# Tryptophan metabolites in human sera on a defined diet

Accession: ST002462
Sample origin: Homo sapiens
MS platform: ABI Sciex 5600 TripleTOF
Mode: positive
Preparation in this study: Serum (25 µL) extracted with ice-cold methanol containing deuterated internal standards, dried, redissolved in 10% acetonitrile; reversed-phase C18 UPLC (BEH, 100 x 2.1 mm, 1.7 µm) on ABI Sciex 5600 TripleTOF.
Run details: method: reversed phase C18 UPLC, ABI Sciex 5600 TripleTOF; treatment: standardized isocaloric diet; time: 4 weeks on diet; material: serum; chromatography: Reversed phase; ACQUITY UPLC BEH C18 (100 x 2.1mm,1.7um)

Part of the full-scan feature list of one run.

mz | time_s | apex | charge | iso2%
393.345 | 483 | 1.2e2 | - | -
253.133 | 483 | 1.0e2 | - | -
59.052 | 483 | 7.4e1 | - | -
109.111 | 485 | 5.8e2 | - | -
235.120 | 485 | 2.3e2 | - | -
179.089 | 485 | 1.2e2 | - | -
123.128 | 485 | 8.6e1 | - | -
151.090 | 488 | 3.0e2 | - | -
298.084 | 488 | 1.1e2 | - | -
128.082 | 488 | 8.5e1 | - | -
109.075 | 488 | 7.7e1 | - | -
200.095 | 488 | 7.4e1 | - | -
79.005 | 488 | 7.2e1 | - | -
68.998 | 488 | 6.9e1 | - | -
267.151 | 490 | 8.6e2 | 1 | -
283.185 | 490 | 4.5e2 | - | -
153.142 | 490 | 2.7e2 | - | -
245.166 | 490 | 2.7e2 | - | -
285.203 | 490 | 2.1e2 | - | -
131.964 | 490 | 1.8e2 | - | -
97.962 | 490 | 1.7e2 | - | -
84.951 | 490 | 1.5e2 | - | -
116.984 | 490 | 1.1e2 | - | -
143.047 | 490 | 9.4e1 | - | -
135.129 | 490 | 9.2e1 | - | -
329.226 | 490 | 8.8e1 | - | -
118.948 | 490 | 7.9e1 | - | -
186.242 | 490 | 6.6e1 | - | -
311.183 | 492 | 2.8e2 | - | -
152.122 | 495 | 7.8e2 | - | -
128.963 | 495 | 4.8e2 | - | -
222.172 | 495 | 4.5e2 | - | -
444.373 | 495 | 3.5e2 | - | -
198.140 | 495 | 3.3e2 | - | -
145.969 | 495 | 2.6e2 | - | -
214.111 | 495 | 2.6e2 | - | -
258.917 | 495 | 2.2e2 | - | -
395.380 | 495 | 2.2e2 | - | -
140.000 | 495 | 2.1e2 | - | -
84.050 | 495 | 2.0e2 | - | -
327.217 | 497 | 8.8e2 | - | -
281.170 | 497 | 4.5e2 | - | -
151.126 | 497 | 1.9e2 | - | -
181.950 | 497 | 7.7e1 | - | -
127.088 | 497 | 6.2e1 | - | -
419.276 | 499 | 1.9e2 | - | -
144.996 | 499 | 9.2e1 | - | -
449.329 | 501 | 7.9e2 | 1 | -
81.076 | 501 | 2.6e2 | - | -
93.078 | 501 | 2.0e2 | - | -
163.128 | 501 | 1.5e2 | - | -
99.957 | 501 | 1.4e2 | - | -
207.160 | 501 | 1.3e2 | - | -
447.312 | 501 | 1.0e2 | - | -
122.108 | 504 | 5.7e2 | 1 | -
427.343 | 504 | 5.3e2 | - | -
249.138 | 504 | 4.7e2 | - | -
97.974 | 504 | 4.4e2 | - | -
225.141 | 504 | 3.7e2 | - | -
239.116 | 504 | 3.7e2 | - | -
213.134 | 504 | 3.5e2 | - | -
217.127 | 504 | 3.2e2 | - | -
293.170 | 504 | 3.1e2 | - | -
221.141 | 504 | 2.9e2 | - | -
84.966 | 504 | 2.4e2 | - | -
140.107 | 504 | 2.1e2 | - | -
155.018 | 504 | 1.9e2 | - | -
158.134 | 504 | 1.8e2 | - | -
131.980 | 504 | 1.7e2 | - | -
221.177 | 504 | 1.5e2 | - | -
154.104 | 504 | 1.4e2 | - | -
225.934 | 504 | 1.4e2 | - | -
472.410 | 504 | 1.3e2 | - | -
182.101 | 504 | 1.3e2 | - | -
182.980 | 504 | 1.2e2 | - | -
103.965 | 504 | 1.2e2 | - | -
137.074 | 504 | 1.1e2 | - | -
161.112 | 504 | 1.0e2 | - | -
170.100 | 504 | 9.7e1 | - | -
303.922 | 504 | 9.6e1 | - | -
275.920 | 504 | 9.2e1 | - | -
160.980 | 504 | 8.0e1 | - | -
186.005 | 504 | 6.5e1 | - | -
176.990 | 504 | 6.3e1 | - | -
309.266 | 506 | 2.7e2 | - | -
69.998 | 506 | 2.5e2 | - | -
110.018 | 506 | 1.1e2 | - | -
85.001 | 506 | 7.8e1 | - | -
141.084 | 506 | 6.3e1 | - | -
98.969 | 508 | 7.4e2 | - | -
136.075 | 508 | 6.8e2 | - | -
381.202 | 508 | 5.3e2 | - | -
215.149 | 508 | 5.2e2 | - | -
369.397 | 508 | 5.2e2 | - | -
236.965 | 508 | 5.1e2 | - | -
114.982 | 508 | 4.5e2 | - | -
190.953 | 508 | 3.5e2 | - | -
117.970 | 508 | 3.4e2 | - | -
159.979 | 508 | 3.3e2 | - | -
370.402 | 508 | 3.2e2 | - | -
313.182 | 508 | 3.1e2 | - | -
142.980 | 508 | 2.8e2 | - | -
413.318 | 508 | 2.7e2 | - | -
209.106 | 508 | 2.5e2 | - | -
90.514 | 508 | 2.0e2 | - | -
127.050 | 508 | 1.7e2 | - | -
301.176 | 508 | 1.6e2 | - | -
104.079 | 508 | 1.6e2 | - | -
154.983 | 508 | 1.6e2 | - | -
253.208 | 508 | 1.5e2 | - | -
241.173 | 508 | 1.5e2 | - | -
138.992 | 508 | 1.5e2 | - | -
113.044 | 508 | 1.4e2 | - | -
125.998 | 508 | 1.3e2 | - | -
102.022 | 508 | 1.3e2 | - | -
85.948 | 508 | 1.1e2 | - | -
109.073 | 508 | 8.3e1 | - | -
243.913 | 508 | 7.4e1 | - | -
251.155 | 511 | 7.1e2 | - | -
111.090 | 511 | 1.5e2 | - | -
172.150 | 511 | 1.4e2 | - | -
393.342 | 511 | 1.1e2 | - | -
237.178 | 511 | 1.1e2 | - | -
132.078 | 511 | 1.0e2 | - | -
351.346 | 511 | 8.5e1 | - | -
265.171 | 511 | 6.4e1 | - | -
113.069 | 511 | 6.2e1 | - | -
83.946 | 511 | 6.0e1 | - | -
203.071 | 513 | 4.0e2 | - | -
346.113 | 513 | 3.3e2 | - | -
115.085 | 513 | 3.1e2 | - | -
97.072 | 513 | 2.9e2 | - | -
293.247 | 513 | 2.4e2 | - | -
327.222 | 513 | 2.3e2 | - | -
165.107 | 513 | 1.9e2 | - | -
125.976 | 513 | 1.7e2 | - | -
283.188 | 513 | 1.4e2 | - | -
224.099 | 513 | 1.1e2 | - | -
105.078 | 513 | 1.1e2 | - | -
269.204 | 515 | 4.4e2 | - | -
314.202 | 515 | 3.3e2 | - | -
183.122 | 515 | 2.5e2 | - | -
263.157 | 515 | 1.6e2 | - | -
494.369 | 515 | 8.8e1 | - | -
233.011 | 518 | 6.8e2 | - | -
180.005 | 518 | 5.7e2 | - | -
208.004 | 518 | 5.0e2 | - | -
279.188 | 518 | 1.5e2 | - | -
315.170 | 520 | 9.0e2 | - | -
107.094 | 520 | 8.2e2 | - | -
143.120 | 520 | 6.6e2 | - | -
215.082 | 520 | 6.3e2 | - | -
135.093 | 520 | 6.2e2 | - | -
193.143 | 520 | 6.0e2 | - | -
83.092 | 520 | 4.4e2 | - | -
55.009 | 520 | 2.2e2 | - | -
212.188 | 522 | 3.9e2 | - | -
423.218 | 522 | 1.1e2 | - | -
301.006 | 522 | 6.5e1 | - | -
127.123 | 524 | 5.2e2 | - | -
375.281 | 524 | 3.3e2 | - | -
195.122 | 524 | 2.8e2 | - | -
139.125 | 527 | 7.4e2 | - | -
225.134 | 527 | 6.4e2 | - | -
121.112 | 527 | 3.4e2 | - | -
187.119 | 527 | 1.5e2 | - | -
383.348 | 527 | 9.3e1 | - | -
167.089 | 527 | 8.2e1 | - | -
154.982 | 527 | 7.9e1 | - | -
305.106 | 529 | 8.0e2 | - | -
107.094 | 529 | 5.7e2 | - | -
135.093 | 529 | 4.5e2 | - | -
237.135 | 529 | 3.8e2 | - | -
143.068 | 529 | 3.7e2 | - | -
287.219 | 529 | 2.6e2 | - | -
344.140 | 529 | 2.4e2 | - | -
353.295 | 529 | 1.1e2 | - | -
158.134 | 529 | 8.5e1 | - | -
128.081 | 529 | 6.4e1 | - | -
293.170 | 531 | 2.0e2 | - | -
233.180 | 531 | 1.2e2 | - | -
239.263 | 531 | 9.0e1 | - | -
205.145 | 531 | 8.2e1 | - | -
177.108 | 531 | 8.1e1 | - | -
223.193 | 531 | 6.3e1 | - | -
203.072 | 534 | 2.6e2 | - | -
300.179 | 534 | 2.1e2 | - | -
179.125 | 534 | 2.0e2 | - | -
277.173 | 534 | 1.9e2 | - | -
237.175 | 534 | 1.7e2 | - | -
133.113 | 534 | 1.1e2 | - | -
145.061 | 534 | 8.5e1 | - | -
59.052 | 534 | 7.0e1 | - | -
297.204 | 538 | 2.0e2 | - | -
235.157 | 538 | 8.0e1 | - | -
141.105 | 538 | 7.5e1 | - | -
223.089 | 538 | 7.4e1 | - | -
158.097 | 538 | 6.4e1 | - | -
156.118 | 538 | 6.3e1 | - | -
101.068 | 538 | 6.1e1 | - | -
117.946 | 541 | 7.9e2 | - | -
124.976 | 541 | 7.5e2 | - | -
89.947 | 541 | 7.2e2 | - | -
419.315 | 541 | 7.1e2 | - | -
145.944 | 541 | 5.9e2 | - | -
352.355 | 541 | 5.0e2 | - | -
113.973 | 541 | 4.6e2 | - | -
208.966 | 541 | 4.5e2 | - | -
128.964 | 541 | 3.9e2 | - | -
397.331 | 541 | 3.4e2 | - | -
143.973 | 541 | 2.7e2 | - | -
311.183 | 541 | 2.5e2 | - | -
128.982 | 541 | 2.4e2 | - | -
84.966 | 541 | 2.4e2 | - | -
123.109 | 541 | 2.2e2 | - | -
156.981 | 541 | 2.2e2 | - | -
140.081 | 541 | 2.1e2 | - | -
149.107 | 541 | 2.1e2 | - | -
142.979 | 541 | 2.0e2 | - | -
234.008 | 541 | 2.0e2 | - | -
275.922 | 541 | 1.8e2 | - | -
239.187 | 541 | 1.8e2 | - | -
151.090 | 541 | 1.7e2 | - | -
181.141 | 541 | 1.7e2 | - | -
181.104 | 541 | 1.6e2 | - | -
265.175 | 541 | 1.5e2 | - | -
209.105 | 541 | 1.5e2 | - | -
155.097 | 541 | 1.4e2 | - | -
182.980 | 541 | 1.4e2 | - | -
134.084 | 541 | 1.1e2 | - | -
125.998 | 541 | 1.1e2 | - | -
161.077 | 541 | 1.0e2 | - | -
115.951 | 541 | 9.2e1 | - | -
197.176 | 541 | 7.4e1 | - | -
191.956 | 541 | 7.3e1 | - | -
314.182 | 541 | 5.6e1 | - | -
139.126 | 543 | 8.4e2 | - | -
97.969 | 543 | 4.3e2 | - | -
165.144 | 543 | 3.0e2 | - | -
71.934 | 543 | 2.9e2 | - | -
240.184 | 543 | 2.8e2 | - | -
147.130 | 543 | 2.3e2 | - | -
121.112 | 543 | 2.2e2 | - | -
172.995 | 543 | 1.7e2 | - | -
53.847 | 543 | 1.4e2 | - | -
339.219 | 543 | 9.5e1 | - | -
255.151 | 543 | 8.9e1 | - | -
113.044 | 543 | 8.1e1 | - | -
172.116 | 543 | 6.6e1 | - | -
132.974 | 543 | 6.2e1 | - | -
253.171 | 545 | 6.6e2 | - | -
234.118 | 545 | 2.5e2 | - | -
95.092 | 545 | 2.5e2 | - | -
61.012 | 545 | 1.6e2 | - | -
193.107 | 552 | 3.9e2 | - | -
211.120 | 552 | 3.7e2 | - | -
197.138 | 552 | 3.2e2 | - | -
141.972 | 552 | 2.8e2 | - | -
151.127 | 552 | 1.6e2 | - | -
137.073 | 552 | 1.4e2 | - | -
235.122 | 552 | 1.3e2 | - | -
178.141 | 552 | 1.1e2 | - | -
84.952 | 552 | 6.3e1 | - | -
161.113 | 552 | 5.4e1 | - | -
119.097 | 554 | 7.1e2 | - | -
463.346 | 554 | 5.7e2 | - | -
359.249 | 554 | 5.3e2 | - | -
241.170 | 554 | 4.2e2 | - | -
281.169 | 554 | 4.0e2 | - | -
341.199 | 554 | 2.2e2 | - | -
441.361 | 554 | 2.0e2 | - | -
252.131 | 554 | 1.4e2 | - | -
458.391 | 554 | 1.2e2 | - | -
109.075 | 554 | 9.3e1 | - | -
233.141 | 557 | 1.5e2 | - | -
314.269 | 559 | 6.3e2 | - | -
325.200 | 559 | 2.7e2 | - | -
215.149 | 559 | 2.0e2 | - | -
155.086 | 559 | 1.6e2 | - | -
207.122 | 559 | 8.6e1 | - | -
243.911 | 559 | 8.0e1 | - | -
351.347 | 559 | 8.0e1 | - | -
172.009 | 559 | 8.0e1 | - | -
83.946 | 559 | 6.2e1 | - | -
174.099 | 559 | 5.8e1 | - | -
218.952 | 559 | 5.4e1 | - | -
139.052 | 559 | 4.2e1 | - | -
318.265 | 561 | 8.3e2 | - | -
255.188 | 561 | 6.3e2 | - | -
299.176 | 561 | 3.2e2 | - | -
99.977 | 561 | 2.8e2 | - | -
279.155 | 561 | 2.6e2 | - | -
141.002 | 561 | 2.4e2 | - | -
327.118 | 561 | 2.2e2 | - | -
171.097 | 561 | 2.2e2 | - | -
271.147 | 561 | 1.7e2 | - | -
270.312 | 561 | 1.7e2 | - | -
182.982 | 561 | 1.4e2 | - | -
185.005 | 561 | 1.2e2 | - | -
321.169 | 561 | 1.0e2 | - | -
218.130 | 561 | 9.9e1 | - | -
283.151 | 561 | 9.4e1 | - | -
315.216 | 564 | 4.1e2 | - | -
316.286 | 564 | 3.6e2 | - | -
261.159 | 564 | 2.9e2 | - | -
114.981 | 564 | 2.7e2 | - | -
213.135 | 564 | 1.8e2 | - | -
294.237 | 564 | 1.6e2 | - | -
171.015 | 564 | 1.6e2 | - | -
383.340 | 564 | 1.2e2 | - | -
110.069 | 564 | 1.2e2 | - | -
241.136 | 564 | 8.9e1 | - | -
355.152 | 564 | 8.2e1 | - | -
186.240 | 564 | 7.5e1 | - | -
139.088 | 564 | 7.4e1 | - | -
145.064 | 564 | 6.9e1 | - | -
115.974 | 566 | 6.3e2 | - | -
183.121 | 566 | 5.5e2 | - | -
124.099 | 566 | 3.1e2 | - | -
235.157 | 566 | 2.9e2 | - | -
142.980 | 566 | 2.8e2 | - | -
305.195 | 566 | 2.8e2 | - | -
101.973 | 566 | 2.2e2 | - | -
94.973 | 566 | 2.0e2 | - | -
279.127 | 566 | 1.9e2 | - | -
393.343 | 566 | 1.9e2 | - | -
127.085 | 566 | 1.7e2 | - | -
225.138 | 566 | 1.2e2 | - | -
225.984 | 566 | 1.2e2 | - | -
130.098 | 566 | 1.1e2 | - | -
135.093 | 566 | 1.1e2 | - | -
99.052 | 566 | 1.0e2 | - | -
133.942 | 566 | 9.9e1 | - | -
140.001 | 566 | 9.7e1 | - | -
110.018 | 566 | 8.7e1 | - | -
123.129 | 566 | 8.0e1 | - | -
111.054 | 566 | 7.6e1 | - | -
158.170 | 568 | 6.4e2 | - | -
271.238 | 568 | 5.2e2 | - | -
209.139 | 568 | 2.4e2 | - | -
131.963 | 568 | 6.3e1 | - | -
82.020 | 568 | 6.1e1 | - | -
352.287 | 570 | 3.6e2 | - | -
125.977 | 570 | 1.8e2 | - | -
195.158 | 570 | 1.8e2 | - | -
371.147 | 570 | 1.3e2 | - | -
179.090 | 570 | 1.2e2 | - | -
199.116 | 570 | 1.1e2 | - | -
102.022 | 570 | 1.1e2 | - | -
144.010 | 570 | 1.0e2 | - | -
165.080 | 570 | 9.9e1 | - | -
219.127 | 570 | 9.8e1 | - | -
91.512 | 570 | 9.2e1 | - | -
101.949 | 570 | 8.6e1 | - | -
212.904 | 570 | 8.1e1 | - | -
74.943 | 570 | 7.4e1 | - | -
163.957 | 570 | 7.1e1 | - | -
294.276 | 573 | 2.2e2 | - | -
232.163 | 577 | 2.8e2 | - | -
158.018 | 577 | 7.1e1 | - | -
155.121 | 580 | 4.1e2 | - | -
257.163 | 580 | 3.1e2 | - | -
213.172 | 580 | 2.3e2 | - | -
235.195 | 580 | 2.2e2 | - | -
251.156 | 580 | 1.9e2 | - | -
137.109 | 580 | 1.7e2 | - | -
167.088 | 580 | 1.3e2 | - | -
235.125 | 580 | 1.2e2 | - | -
172.151 | 580 | 1.1e2 | - | -
368.257 | 580 | 6.8e1 | - | -
145.114 | 580 | 5.0e1 | - | -
111.090 | 582 | 5.7e2 | - | -
207.161 | 582 | 4.3e2 | - | -
390.182 | 582 | 3.2e2 | - | -
139.088 | 582 | 2.8e2 | - | -
102.962 | 582 | 6.8e1 | - | -
252.187 | 582 | 6.8e1 | - | -
161.113 | 582 | 6.8e1 | - | -
283.222 | 584 | 3.8e2 | - | -
265.172 | 584 | 3.3e2 | - | -
277.173 | 584 | 2.8e2 | - | -
352.292 | 584 | 2.0e2 | - | -
353.235 | 584 | 1.9e2 | - | -
163.091 | 584 | 1.7e2 | - | -
171.095 | 584 | 1.4e2 | - | -
184.905 | 584 | 1.4e2 | - | -
237.141 | 584 | 1.4e2 | - | -
241.132 | 584 | 1.3e2 | - | -
154.103 | 584 | 1.3e2 | - | -
239.152 | 584 | 1.2e2 | - | -
242.285 | 584 | 1.1e2 | - | -
99.957 | 584 | 9.9e1 | - | -
209.963 | 584 | 8.3e1 | - | -
225.281 | 584 | 7.6e1 | - | -
138.069 | 584 | 7.3e1 | - | -
143.096 | 584 | 7.2e1 | - | -
135.057 | 584 | 6.7e1 | - | -
269.167 | 587 | 4.4e2 | - | -
237.138 | 587 | 2.3e2 | - | -
188.075 | 587 | 1.1e2 | - | -
